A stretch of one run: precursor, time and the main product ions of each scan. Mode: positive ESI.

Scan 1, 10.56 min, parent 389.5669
137.0434 294
178.9123 172
278.2165 261
279.2928 152
304.9349 167
325.3049 230
326.7590 295
329.1129 631
331.2990 227
346.6883 269
348.0060 518
354.0711 348
357.4381 164
372.3368 999

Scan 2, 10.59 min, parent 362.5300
90.1258 744
133.0645 535
144.0128 249
163.1813 271
172.0119 303
212.0774 489
250.0640 335
302.0175 331
306.1241 999
345.4054 367
345.4245 291

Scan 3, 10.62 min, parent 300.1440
106.1102 150
135.1090 174
151.0696 201
184.1918 121
214.9886 140
218.2306 150
225.1920 155
239.1836 180
258.1241 432
258.8677 239
264.0226 173
268.2870 145
283.3028 999
288.9826 115

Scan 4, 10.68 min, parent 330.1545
88.1158 457
120.1121 46
186.0021 27
268.3346 25
270.2672 37
297.2478 46
298.2735 999
312.2449 31

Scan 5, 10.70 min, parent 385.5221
133.1273 999
324.3264 28
326.2009 23
329.2064 49
367.3622 63

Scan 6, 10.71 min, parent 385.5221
86.1178 50
88.0596 51
133.0903 999
299.9986 32
324.2888 42
325.1408 61
326.3049 182
327.3044 63
328.1564 103
329.2287 396
341.0796 25
349.1270 57
367.3036 466
368.2454 79

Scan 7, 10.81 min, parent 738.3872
229.1199 29
493.4968 56
520.3918 25
521.5422 28
548.2310 999
549.3196 34
678.5917 46
679.8160 43
680.5776 56
702.5048 39
706.5975 35
707.4473 36
720.6200 79
721.5332 67

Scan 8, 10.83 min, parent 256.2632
102.1001 478
116.0874 239
158.1974 94
170.1421 166
171.1567 86
196.1881 415
198.2529 118
211.2033 99
219.1772 95
220.1487 112
221.1506 131
224.1752 86
238.2931 999
239.1011 614

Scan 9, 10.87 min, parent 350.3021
115.0778 32
117.0506 22
143.0185 61
144.1355 65
171.0703 999
218.1255 904
332.1285 45

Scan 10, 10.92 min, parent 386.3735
176.0394 248
254.0809 123
326.7138 223
328.2263 468
331.1988 431
343.8863 221
345.3550 166
348.1298 161
350.4250 325
351.3320 194
354.3096 231
368.2960 999
369.2835 889
377.2563 151

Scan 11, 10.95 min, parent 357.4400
171.1532 70
247.2774 130
255.1841 271
265.2574 573
267.1827 70
294.3067 62
299.1884 111
311.3308 999
311.9859 65
313.2821 129
321.2177 66
324.3141 93
339.2954 618
340.3280 109

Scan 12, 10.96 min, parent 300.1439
106.0293 73
186.1773 91
190.0369 104
199.9929 55
212.1938 103
240.1226 244
242.1896 61
245.1086 78
249.1603 82
255.1539 54
257.9972 53
281.0674 148
282.1734 556
283.1825 999

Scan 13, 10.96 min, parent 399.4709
104.0706 108
115.0723 999
123.9567 31
146.0924 801
147.0958 239
172.1353 37
199.0729 155
200.7923 28
213.0543 264
214.0599 38
289.2606 29
296.2969 51
353.3208 33
358.4439 94

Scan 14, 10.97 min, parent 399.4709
115.0646 128
146.1588 42
172.0209 47
199.0541 90
255.1999 76
296.3486 31
299.1394 633
300.2395 35
311.3074 22
353.3981 30
358.3757 999
376.4406 33
381.3588 98
382.3301 57

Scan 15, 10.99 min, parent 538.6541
131.1118 34
132.0958 406
132.1180 228
146.1115 505
206.1548 999
207.1586 21
238.1812 116

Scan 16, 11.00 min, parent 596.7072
109.0034 116
132.0959 448
146.1114 614
150.1269 90
186.0569 107
206.1549 999
207.1665 91
291.9428 134
382.3351 121
425.4884 126
442.4558 106
507.7971 113

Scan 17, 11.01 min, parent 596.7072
537.7175 101
538.6012 999
578.3522 23

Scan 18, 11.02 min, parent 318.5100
78.0904 49
79.0735 111
95.1174 999
96.1241 127
106.1405 59
108.1267 128
109.1264 40
111.1199 947
112.1215 96
122.1565 67
127.1506 495
140.1537 34
143.1814 228
191.2443 197

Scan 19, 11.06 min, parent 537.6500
131.0895 125
131.1118 128
132.0957 450
132.1180 255
145.1052 163
146.1115 552
164.1443 21
205.1485 342
206.1547 999
237.1746 43
238.1810 119

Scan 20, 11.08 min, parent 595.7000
276.8961 29
277.9694 26
295.1567 35
312.1417 23
474.3314 33
510.7122 30
535.3014 53
536.5261 73
537.6530 999
539.2839 22
559.1732 35
577.4412 79
578.3860 95

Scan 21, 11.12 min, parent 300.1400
78.1105 107
168.0235 158
180.8011 71
210.1055 85
230.0778 60
231.2507 91
238.2300 72
240.2537 227
248.0421 71
252.1790 88
258.9431 247
264.2445 79
282.2317 553
283.1977 999

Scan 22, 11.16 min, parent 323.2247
165.2101 71
249.2513 51
263.2084 108
279.2859 52
281.1314 104
291.2701 80
304.3453 92
305.2836 999

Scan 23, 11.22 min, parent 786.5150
120.9666 353
157.8401 149
171.0142 153
295.7211 181
301.1374 153
311.2948 357
374.2065 387
413.2632 265
435.2499 999
437.2067 147
533.2286 199
553.7297 168
573.6960 161
656.2987 184

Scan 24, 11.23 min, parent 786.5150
311.3633 64
350.1117 58
374.1290 295
466.5555 62
467.4824 63
468.1594 73
533.1935 999
701.5319 125
726.2849 102
727.5894 78
728.5895 163
729.2620 78
768.5682 100
769.5382 173

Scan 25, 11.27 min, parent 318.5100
95.0799 999
118.1012 37
143.1873 211
254.3163 88
286.2314 33

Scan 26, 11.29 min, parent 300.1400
113.9872 74
142.1772 33
146.9442 65
151.1281 46
168.0263 206
172.9720 50
201.1903 40
219.0838 48
239.9893 46
242.0733 38
259.1855 160
266.1487 64
282.2890 595
283.3179 999

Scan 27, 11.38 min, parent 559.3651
241.0351 43
349.1925 61
429.2446 40
447.2972 55
498.4032 95
499.3395 124
500.2636 83
501.2292 190
503.3593 189
522.7601 53
523.4203 61
541.5345 999
542.5460 452
550.7200 55

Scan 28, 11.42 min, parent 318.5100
94.0450 128
111.0481 999
124.0709 55
140.1774 113
150.1357 37
226.2087 49
267.7477 99
270.3149 66
287.1126 107
300.3084 134

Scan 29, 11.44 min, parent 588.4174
501.3042 252
503.1574 554
527.4883 196
528.4376 583
529.4440 584
530.3306 449
531.1617 186
551.6683 216
552.5104 338
553.4467 231
569.5571 262
570.3863 657
571.3746 999
579.3460 557

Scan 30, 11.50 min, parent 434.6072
116.1008 24
134.1336 999

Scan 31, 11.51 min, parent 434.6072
133.1265 36
134.1093 999
135.0891 29
415.6517 103

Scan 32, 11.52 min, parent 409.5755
108.0787 82
109.0741 999
110.0755 28
390.8453 32

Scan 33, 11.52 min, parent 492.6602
134.1338 999
149.9504 457
159.0678 330
159.0763 330
316.2236 372
357.1515 442
384.1349 313

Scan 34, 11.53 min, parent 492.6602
192.1622 194
283.1996 265
432.2532 503
433.1347 999
434.4766 756
437.2475 228
447.3139 407
455.2064 555
456.2568 671
457.3115 854
460.2404 269
474.2476 793
475.2116 715
483.7815 872

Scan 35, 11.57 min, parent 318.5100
81.0939 30
95.1322 999
111.1308 994
117.0175 32
128.0052 95
134.0590 70
143.1394 170
166.1193 55
206.2400 144
207.2006 291
242.1461 41
259.2357 100
262.9780 62
301.2347 41

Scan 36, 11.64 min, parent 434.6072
116.1008 24
133.1275 28
134.1336 999

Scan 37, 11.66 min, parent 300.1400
299.3139 105
300.0116 5
300.0590 7
300.1445 999
300.2162 7
300.2632 6
300.3120 17

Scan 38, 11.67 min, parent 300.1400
97.0702 129
105.9627 72
168.1671 85
170.0666 106
186.8832 82
189.0119 68
199.1578 88
225.0674 134
241.0081 106
241.9597 70
255.8580 95
263.9337 125
282.1057 555
283.1680 999

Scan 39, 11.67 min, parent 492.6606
100.1119 704
126.0219 53
188.9601 110
323.2257 429
381.1848 290
381.2992 138
382.1874 258
382.3003 102
383.1815 242
397.2633 93
455.2211 83
456.2229 89
457.2198 75
492.6536 999

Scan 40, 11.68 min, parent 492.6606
358.2292 62
367.3597 100
396.3062 203
433.1649 906
434.2681 130
447.3352 94
455.1493 760
456.1693 650
457.1749 999
461.3241 77
474.2311 84
475.2710 82
476.3698 69
483.4998 54

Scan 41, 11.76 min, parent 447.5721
104.0705 80
105.0771 30
128.0818 84
147.0988 999
148.1023 99

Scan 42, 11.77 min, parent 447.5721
104.0513 98
105.1293 58
128.1315 113
147.0682 999
148.0634 146

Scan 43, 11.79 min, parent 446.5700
104.0241 86
105.0967 37
128.0851 101
146.0892 40
147.0486 999

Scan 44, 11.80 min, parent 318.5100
92.9133 881
126.1473 540
154.1895 808
166.8240 570
176.1720 919
185.2307 769
192.1810 872
197.2099 999
200.7952 698
234.2911 555
254.8064 615
296.6889 663

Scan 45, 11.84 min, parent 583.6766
219.2514 39
413.3151 34
498.2592 37
499.0743 61
519.7762 55
523.2328 41
524.6907 97
525.5472 223
538.3304 35
547.2232 61
548.0936 38
551.5979 999
565.3216 77
566.4031 65

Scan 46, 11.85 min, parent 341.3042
81.0718 245
83.0568 129
95.1201 387
97.1109 382
109.0868 268
111.1063 156
123.1167 249
125.0510 82
137.0845 201
151.1119 64
165.1210 47
267.2172 451
285.2684 999
323.2418 56

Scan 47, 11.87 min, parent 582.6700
283.2721 99
414.2338 106
497.1685 328
498.1101 105
522.4654 270
523.4023 174
524.5723 999
526.2130 179
539.2877 110
546.2441 118
547.3494 316
550.6406 496
564.3071 332
565.3538 618

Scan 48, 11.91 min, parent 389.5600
89.0634 999
90.1109 28
122.1152 26

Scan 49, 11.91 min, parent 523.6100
133.0841 50
162.1108 49
163.1169 461
164.1231 593
191.1119 56
192.0959 50
192.1182 50
204.0991 106
205.1054 799
206.1114 999
207.1176 190
223.1382 253
224.1444 544
505.6038 73

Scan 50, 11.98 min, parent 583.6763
358.3861 236
413.3227 320
469.1421 209
502.8253 236
523.3670 422
524.6249 491
525.5783 999
527.0741 224
538.4316 464
544.9103 308
547.1666 209
565.4147 644
566.4827 181
567.6096 183

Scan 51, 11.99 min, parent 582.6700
311.2546 204
496.8640 217
497.4642 287
522.3266 479
523.3932 407
524.5331 873
525.2670 315
526.2322 218
537.6552 189
544.5701 207
546.3035 197
547.5854 534
564.3777 365
565.4399 999

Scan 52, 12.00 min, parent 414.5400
114.0562 39
115.0246 999
301.0823 42
302.1129 28

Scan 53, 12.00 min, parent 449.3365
121.0869 192
147.0986 962
148.1026 235
161.1015 364
179.1121 456
186.9378 101
193.1341 91
197.9143 89
221.1219 647
239.1329 999

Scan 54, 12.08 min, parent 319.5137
109.1180 175
111.1080 174
121.1120 116
123.1473 123
127.1180 86
135.1098 157
137.1379 104
151.0967 91
161.1813 76
235.2970 114
237.2775 84
249.2784 71
282.8795 74
301.3060 999

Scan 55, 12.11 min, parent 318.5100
110.1162 113
111.1466 999
152.1368 35
170.0155 59
206.0391 156
208.9149 40
224.1010 42
232.2188 40
256.2944 47
258.9690 81
260.2373 38
276.1871 36
283.0204 43
301.2438 352

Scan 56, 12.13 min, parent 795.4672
127.0154 167
189.0309 32
197.0577 28
227.0680 311
245.0936 157
281.2470 128
311.2581 504
312.2591 57
401.2083 252
437.2660 999
438.2692 96
527.2162 57
611.4067 884
612.4109 171

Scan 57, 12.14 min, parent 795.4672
437.2446 174
611.4208 205
737.3829 999

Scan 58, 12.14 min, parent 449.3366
147.0987 999
176.8776 310
221.8605 315
301.9763 293
324.9061 298
347.0728 301
420.1075 406

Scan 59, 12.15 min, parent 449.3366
99.1042 260
142.1380 296
168.9920 260
290.1932 286
291.1607 888
363.8849 239
389.0884 308
389.8239 269
391.0247 453
391.8987 309
393.0059 284
413.3119 994
431.3455 999
432.1195 354

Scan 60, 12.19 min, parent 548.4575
237.2927 359
248.1733 171
320.2264 740
463.1968 245
485.3307 196
488.3503 328
489.4090 475
490.3979 742
511.8884 346
512.8408 330
516.4982 325
530.6520 999
531.4722 884
539.6432 129

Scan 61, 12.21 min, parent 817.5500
219.1235 78
575.1904 27
576.2558 719
632.2603 999
632.9008 23
688.3196 228
759.3878 85

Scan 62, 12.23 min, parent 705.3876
165.0312 44
195.0419 684
245.0940 33
383.0660 25
405.2402 999
439.1285 556
495.1913 352

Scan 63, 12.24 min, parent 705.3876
405.2336 999
495.1566 181
649.3046 171

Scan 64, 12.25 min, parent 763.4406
324.0824 272
460.0776 152
494.7488 289
553.0785 370
634.4923 201
636.2842 406
678.0823 523
702.6771 139
703.3845 229
704.5518 372
705.3397 999
707.1948 270
729.9051 210
746.2251 193

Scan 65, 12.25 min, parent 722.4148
100.9741 260
112.9467 265
127.0596 289
133.0857 999
141.0100 261
148.8675 266
165.0889 332
247.2074 481
258.1382 272
291.2320 700
321.2091 253
355.0204 263
363.0911 332
444.4089 250

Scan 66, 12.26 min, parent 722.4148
637.1968 26
664.5160 23
705.3760 999
706.0439 31

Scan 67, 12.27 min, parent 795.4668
114.0067 31
127.0150 120
227.0678 234
245.0945 102
252.1440 33
281.2473 112
311.2578 526
401.2085 187
426.4117 30
437.2661 984
491.9371 31
527.2114 65
611.4072 999
672.9992 34

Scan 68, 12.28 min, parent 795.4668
437.2413 165
611.4307 166
736.8180 93
737.4307 999

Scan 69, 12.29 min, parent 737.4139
127.0154 574
179.0469 33
189.0312 167
197.0575 60
227.0681 714
241.0624 79
245.0938 525
281.2475 306
301.1561 55
311.2582 999
401.2088 547
437.2664 933
527.2160 35
611.4071 805

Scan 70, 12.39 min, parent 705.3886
165.0311 42
195.0418 716
245.0938 33
383.0663 21
405.2401 999
439.1284 533
495.1911 347

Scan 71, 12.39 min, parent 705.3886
405.2812 999
495.1541 172
649.3157 164

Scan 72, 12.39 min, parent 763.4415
156.9877 59
193.8258 64
199.7655 66
222.8701 60
258.0878 66
264.3014 76
303.2336 68
347.8438 63
368.2397 62
377.7677 73
421.2197 58
471.3105 63
530.9061 86
763.4376 999

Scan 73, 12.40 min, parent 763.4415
347.3007 27
574.9130 22
597.1818 21
647.3587 38
678.0797 51
680.2904 23
681.2728 21
689.4941 24
703.1383 91
705.3307 220
727.2670 50
745.5762 71
746.4988 85
763.4319 999

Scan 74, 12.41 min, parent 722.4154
606.2455 27
607.2768 31
636.8786 58
637.5152 48
638.2586 53
661.7473 75
662.9095 72
664.2485 76
665.0882 61
686.2374 42
687.0122 31
704.4032 81
705.4393 999
706.1652 34

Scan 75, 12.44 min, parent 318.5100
90.0948 370
105.8526 442
134.1079 489
175.1602 999
227.2007 409
256.0778 858
260.0861 456
271.2730 973
276.2695 482
280.0448 310
282.0878 371
296.3050 406
300.3267 427
301.2092 441

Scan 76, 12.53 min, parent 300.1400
88.1049 114
168.0324 92
180.2017 61
199.1226 68
208.1404 79
214.8053 146
218.1107 81
226.2846 108
240.1345 142
242.2223 76
264.0370 118
271.9115 88
282.2495 476
283.2173 999

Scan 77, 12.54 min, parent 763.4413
161.1223 24
195.0415 218
213.0556 24
283.3333 24
344.1958 25
405.2398 999
439.1278 328
446.4677 24
495.1913 472
561.0687 25
568.4130 26
705.3901 54
733.4474 26
763.4373 205

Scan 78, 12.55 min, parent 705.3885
165.0313 46
195.0419 703
245.0940 35
383.0663 22
405.2403 999
406.2448 21
439.1286 562
495.1914 354

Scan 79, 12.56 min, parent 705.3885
405.2310 999
405.9336 21
495.1383 181
649.2644 178

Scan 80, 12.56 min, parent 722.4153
98.0767 74
103.9184 77
133.0862 341
195.0419 522
206.0324 76
247.2058 188
291.2309 239
335.3575 73
405.2397 999
439.1287 544
495.1901 606
635.6683 88
659.5497 89
679.8130 78

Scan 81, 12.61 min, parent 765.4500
116.8528 226
195.0418 398
301.0106 236
405.2364 679
406.2445 999
407.2463 384
439.1337 278
440.1329 700
496.1967 943
497.1971 437
638.6055 513
639.2502 246
639.6081 449
720.4399 244

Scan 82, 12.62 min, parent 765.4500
496.0850 74
638.6382 278
639.5743 130
705.3681 100
706.3783 638
707.3654 999
746.6071 38
747.5420 43

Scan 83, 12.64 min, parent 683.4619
369.2107 59
383.3731 109
565.6149 66
598.2219 152
599.0480 129
623.1608 80
625.3785 999
645.2639 101
647.2216 101
651.5470 80
653.2678 83
665.3748 116
666.4999 73
674.9006 86

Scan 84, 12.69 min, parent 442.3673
111.1407 107
145.1373 109
175.1074 291
215.0351 126
232.0211 624
234.7998 131
239.1265 108
266.9139 165
276.2720 125
303.8097 144
357.1469 999
385.1771 587

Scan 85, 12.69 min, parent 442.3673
175.1955 198
219.2015 212
309.2429 171
313.0979 776
330.3362 239
357.0927 855
368.4521 730
369.3200 941
382.2162 467
383.1316 297
384.1540 304
385.2256 993
424.0241 683
425.1880 999

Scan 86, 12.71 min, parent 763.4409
183.8980 58
195.0417 149
202.0634 72
211.8248 69
233.2853 53
255.9137 71
359.1817 61
405.2392 999
439.1289 247
495.1888 442
545.6457 58
677.7496 50
763.4351 585

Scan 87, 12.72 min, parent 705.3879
165.0312 41
195.0418 713
245.0939 32
383.0660 24
405.2401 999
439.1284 546
495.1911 335

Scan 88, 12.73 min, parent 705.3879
405.2093 999
495.1444 172
649.2836 172

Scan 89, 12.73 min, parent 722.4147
112.0079 264
133.0860 999
147.0804 293
151.1811 260
195.0400 304
203.2052 251
247.2051 644
268.2957 271
291.2325 886
349.2600 276
405.2386 478
439.1324 300
522.6437 314
683.7950 278

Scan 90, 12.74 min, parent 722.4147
637.2316 22
705.4155 999
722.4196 147

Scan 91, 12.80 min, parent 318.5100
79.0416 112
80.0909 70
94.1125 285
95.0836 999
108.1230 193
110.0362 166
111.1320 824
140.1580 108
190.2325 101
223.2224 296
232.9746 127
258.0205 80
289.0938 107
300.1276 133

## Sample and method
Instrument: LTQ Velos ETD
Method: lipidomics LC-MS/MS positive mode
Run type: pooled QC
Project: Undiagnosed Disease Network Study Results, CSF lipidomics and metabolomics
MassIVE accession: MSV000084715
